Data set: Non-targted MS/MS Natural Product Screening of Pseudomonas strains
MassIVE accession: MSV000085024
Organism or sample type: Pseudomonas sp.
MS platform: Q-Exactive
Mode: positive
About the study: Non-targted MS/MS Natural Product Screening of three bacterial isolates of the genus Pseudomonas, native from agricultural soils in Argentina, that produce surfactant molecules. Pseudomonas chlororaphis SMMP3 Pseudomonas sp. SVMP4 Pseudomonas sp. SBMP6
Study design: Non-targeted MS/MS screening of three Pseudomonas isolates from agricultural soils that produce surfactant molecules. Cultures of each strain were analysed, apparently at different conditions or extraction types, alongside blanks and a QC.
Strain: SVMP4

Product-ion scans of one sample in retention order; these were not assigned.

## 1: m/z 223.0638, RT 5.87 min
<pre>
96.9724 [0.139]
112.9670 [0.327]
140.9617 [0.416]
141.0301 [0.232]
149.0235 [0.675]
158.9723 [0.392]
159.0407 [0.403]
171.0139 [0.259]
176.9808 [0.230]
197.0662 [0.194]
199.9966 [0.481]
207.0315 [0.153]
209.0114 [0.162]
223.0638 [1.000]
</pre>

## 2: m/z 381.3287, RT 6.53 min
<pre>
78.8966 [0.012]
113.0165 [0.017]
129.0480 [0.141]
131.0270 [0.032]
145.0428 [0.159]
178.7832 [0.011]
261.9349 [0.011]
307.8486 [0.019]
307.8777 [0.019]
347.2890 [0.015]
363.3191 [0.071]
365.2977 [0.032]
381.3287 [1.000]
</pre>

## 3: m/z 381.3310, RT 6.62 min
<pre>
129.0481 [0.107]
131.0272 [0.018]
145.0429 [0.164]
147.0220 [0.011]
307.8251 [0.014]
307.8544 [0.011]
340.3565 [0.011]
345.2730 [0.010]
347.2869 [0.024]
363.3191 [0.061]
365.2981 [0.030]
381.3296 [1.000]
</pre>

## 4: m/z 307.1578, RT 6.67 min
<pre>
197.0122 [0.180]
198.9913 [0.110]
213.0071 [0.198]
214.9859 [0.380]
229.0014 [1.000]
230.9819 [0.090]
232.9974 [0.175]
239.0587 [0.149]
241.0391 [0.194]
247.0129 [0.235]
255.0547 [0.204]
257.0343 [0.256]
267.0907 [0.112]
307.1573 [0.634]
</pre>

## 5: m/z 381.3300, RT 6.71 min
<pre>
76.9563 [0.010]
95.0167 [0.009]
113.0171 [0.010]
129.0482 [0.130]
131.0274 [0.018]
145.0429 [0.132]
213.8412 [0.010]
307.8015 [0.019]
307.8362 [0.018]
340.3586 [0.014]
347.2876 [0.026]
363.3194 [0.070]
365.2988 [0.047]
381.3297 [1.000]
</pre>

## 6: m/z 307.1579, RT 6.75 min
<pre>
197.0121 [0.144]
198.9912 [0.101]
213.0074 [0.247]
214.9861 [0.438]
225.0430 [0.144]
229.0015 [1.000]
230.9801 [0.121]
232.9971 [0.107]
239.0584 [0.153]
241.0374 [0.167]
247.0108 [0.184]
255.0542 [0.214]
257.0334 [0.281]
307.1567 [0.521]
</pre>

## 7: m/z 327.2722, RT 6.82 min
<pre>
77.0060 [0.318]
81.0705 [0.055]
95.0164 [1.000]
95.0863 [0.040]
97.1018 [0.044]
118.0323 [0.112]
309.2611 [0.053]
327.2720 [0.477]
</pre>

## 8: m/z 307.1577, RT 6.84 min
<pre>
197.0120 [0.178]
198.9906 [0.127]
213.0068 [0.273]
214.9859 [0.462]
225.0427 [0.171]
229.0014 [1.000]
232.9965 [0.119]
239.0583 [0.198]
241.0382 [0.193]
247.0118 [0.234]
255.0536 [0.242]
257.0328 [0.324]
267.0914 [0.122]
307.1574 [0.526]
</pre>

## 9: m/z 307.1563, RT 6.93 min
<pre>
197.0116 [0.182]
198.9914 [0.125]
213.0070 [0.292]
214.9858 [0.476]
225.0441 [0.141]
229.0013 [1.000]
232.9968 [0.183]
239.0587 [0.214]
241.0383 [0.194]
247.0125 [0.284]
255.0529 [0.279]
257.0327 [0.413]
267.0903 [0.132]
307.1580 [0.574]
</pre>

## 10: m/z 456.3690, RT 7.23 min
<pre>
137.0086 [0.046]
153.0036 [0.208]
155.0192 [0.200]
171.0141 [1.000]
179.0553 [0.121]
194.0302 [0.051]
197.0662 [0.494]
391.3057 [0.074]
433.3533 [0.297]
</pre>

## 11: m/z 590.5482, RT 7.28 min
<pre>
88.0763 [0.054]
102.0922 [0.046]
284.2632 [0.047]
284.2948 [0.979]
312.3259 [0.375]
590.5459 [1.000]
</pre>

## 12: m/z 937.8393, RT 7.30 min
<pre>
95.0165 [0.068]
117.0370 [0.191]
135.0472 [0.066]
153.0033 [0.156]
155.0190 [0.182]
171.0140 [1.000]
185.0296 [0.050]
195.0507 [0.063]
391.3056 [0.131]
447.3325 [0.054]
643.5874 [0.250]
</pre>

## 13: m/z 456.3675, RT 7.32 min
<pre>
153.0036 [0.186]
155.0191 [0.197]
171.0141 [1.000]
179.0553 [0.102]
194.0308 [0.047]
197.0661 [0.456]
391.3055 [0.046]
433.3530 [0.274]
</pre>

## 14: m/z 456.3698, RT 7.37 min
<pre>
137.0089 [0.042]
153.0036 [0.235]
155.0191 [0.195]
171.0140 [1.000]
179.0555 [0.121]
194.0302 [0.063]
197.0661 [0.491]
433.3534 [0.267]
</pre>

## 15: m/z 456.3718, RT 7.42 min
<pre>
137.0083 [0.043]
153.0034 [0.187]
155.0191 [0.208]
171.0140 [1.000]
179.0556 [0.118]
194.0304 [0.051]
197.0661 [0.461]
391.3056 [0.058]
433.3530 [0.252]
</pre>

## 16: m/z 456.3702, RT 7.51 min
<pre>
153.0034 [0.173]
155.0191 [0.205]
171.0140 [1.000]
179.0556 [0.100]
194.0297 [0.050]
197.0661 [0.453]
220.0820 [0.041]
433.3531 [0.255]
</pre>

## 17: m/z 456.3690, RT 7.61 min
<pre>
153.0034 [0.190]
155.0191 [0.173]
171.0141 [1.000]
179.0555 [0.104]
197.0661 [0.489]
433.3529 [0.266]
</pre>

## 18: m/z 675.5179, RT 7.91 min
<pre>
76.9579 [0.028]
79.9543 [0.016]
307.7876 [0.025]
307.8272 [0.058]
307.8619 [0.027]
321.2409 [0.114]
377.2677 [0.102]
463.2758 [0.023]
476.2858 [0.020]
497.5197 [0.022]
675.5178 [1.000]
</pre>

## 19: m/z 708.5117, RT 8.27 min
<pre>
76.9742 [0.067]
76.9804 [0.060]
76.9909 [0.065]
307.9041 [0.082]
307.9257 [0.060]
307.9598 [0.137]
307.9914 [0.060]
327.0772 [0.093]
383.1417 [0.236]
439.2032 [0.537]
495.2651 [1.000]
551.3279 [0.589]
607.3907 [0.549]
663.4540 [0.408]
</pre>

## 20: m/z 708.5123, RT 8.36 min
<pre>
307.8521 [0.063]
307.8896 [0.069]
327.0777 [0.100]
383.1399 [0.262]
439.2030 [0.681]
495.2658 [1.000]
551.3280 [0.578]
607.3911 [0.496]
663.4544 [0.509]
</pre>

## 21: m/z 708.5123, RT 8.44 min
<pre>
76.9859 [0.042]
76.9961 [0.042]
307.9134 [0.050]
307.9608 [0.122]
307.9953 [0.075]
308.0237 [0.054]
327.0790 [0.124]
383.1418 [0.280]
439.2041 [0.614]
495.2665 [1.000]
551.3299 [0.500]
607.3906 [0.536]
663.4524 [0.444]
</pre>

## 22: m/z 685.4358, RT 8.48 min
<pre>
76.9708 [0.063]
76.9746 [0.077]
96.0831 [0.057]
120.8851 [0.054]
137.1491 [0.063]
224.8389 [0.056]
257.0424 [0.066]
307.8081 [0.071]
307.8614 [0.131]
307.8938 [0.131]
307.9218 [0.088]
416.0999 [0.064]
685.4352 [1.000]
</pre>

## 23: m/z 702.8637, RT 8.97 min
<pre>
90.9772 [0.439]
158.9641 [0.543]
226.9516 [1.000]
294.9395 [0.052]
307.9319 [0.048]
362.9253 [0.209]
430.9122 [0.068]
</pre>

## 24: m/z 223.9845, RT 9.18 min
<pre>
90.9482 [0.046]
97.9692 [0.057]
113.9639 [1.000]
131.9743 [0.242]
137.9641 [0.094]
141.9586 [0.799]
155.9747 [0.385]
156.9826 [0.147]
159.9463 [0.055]
159.9691 [0.655]
174.9931 [0.061]
177.9564 [0.232]
182.9852 [0.120]
200.9724 [0.360]
</pre>
